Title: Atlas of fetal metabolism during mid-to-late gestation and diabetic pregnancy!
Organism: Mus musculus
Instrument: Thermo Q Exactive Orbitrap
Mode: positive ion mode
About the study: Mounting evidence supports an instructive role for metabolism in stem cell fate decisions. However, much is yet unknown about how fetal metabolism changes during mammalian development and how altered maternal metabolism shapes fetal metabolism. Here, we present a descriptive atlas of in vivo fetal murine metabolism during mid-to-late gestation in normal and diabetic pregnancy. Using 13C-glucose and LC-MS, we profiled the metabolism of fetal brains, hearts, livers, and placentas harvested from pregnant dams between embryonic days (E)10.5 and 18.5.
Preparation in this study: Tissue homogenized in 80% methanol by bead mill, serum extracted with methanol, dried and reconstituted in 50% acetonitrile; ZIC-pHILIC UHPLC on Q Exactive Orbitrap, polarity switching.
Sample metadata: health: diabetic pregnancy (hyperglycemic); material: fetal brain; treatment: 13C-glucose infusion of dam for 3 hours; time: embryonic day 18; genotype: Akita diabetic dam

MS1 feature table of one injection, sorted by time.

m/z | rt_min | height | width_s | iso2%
421.198 | 0.23 | 4.5e3 | 48 | -
212.212 | 0.29 | 4.8e3 | 20 | -
177.086 | 0.29 | 4.7e3 | 31 | -
212.074 | 0.35 | 1.0e4 | 55 | -
299.160 | 0.35 | 4.2e3 | 55 | -
212.015 | 0.41 | 3.8e4 | 34 | -
212.136 | 0.41 | 1.7e4 | 51 | -
257.062 | 0.41 | 4.5e3 | 48 | -
212.132 | 0.46 | 3.6e4 | 21 | -
134.081 | 0.46 | 5.1e3 | 65 | -
212.060 | 0.52 | 6.5e4 | 54 | -
104.059 | 0.52 | 7.5e3 | 44 | -
118.072 | 0.52 | 6.3e3 | 44 | -
158.173 | 0.52 | 6.1e3 | 31 | -
424.185 | 0.64 | 5.5e3 | 68 | -
155.081 | 0.64 | 4.2e3 | 24 | -
212.127 | 0.69 | 7.2e4 | 45 | -
212.174 | 0.69 | 5.3e4 | 27 | -
234.171 | 0.69 | 5.2e3 | 34 | -
213.016 | 0.69 | 4.4e3 | 31 | -
278.083 | 0.75 | 4.8e3 | 51 | -
171.120 | 0.81 | 8.0e3 | 31 | -
426.163 | 0.81 | 4.9e3 | 41 | -
100.040 | 0.81 | 4.4e3 | 48 | -
78.956 | 0.81 | 4.0e3 | 31 | -
240.135 | 0.81 | 3.9e3 | 34 | -
215.157 | 0.81 | 3.9e3 | 27 | -
141.066 | 0.81 | 3.9e3 | 38 | -
570.456 | 0.81 | 3.6e3 | 28 | -
212.108 | 0.86 | 1.5e4 | 28 | -
299.257 | 0.86 | 4.5e3 | 31 | -
174.076 | 0.86 | 4.1e3 | 31 | -
220.177 | 0.86 | 4.1e3 | 51 | -
212.064 | 0.92 | 4.3e4 | 31 | -
645.124 | 0.92 | 4.9e3 | 61 | -
227.163 | 0.92 | 4.5e3 | 31 | -
380.190 | 0.92 | 4.0e3 | 31 | -
201.185 | 0.98 | 4.8e3 | 58 | -
147.080 | 0.98 | 4.7e3 | 45 | -
627.114 | 0.98 | 4.6e3 | 65 | -
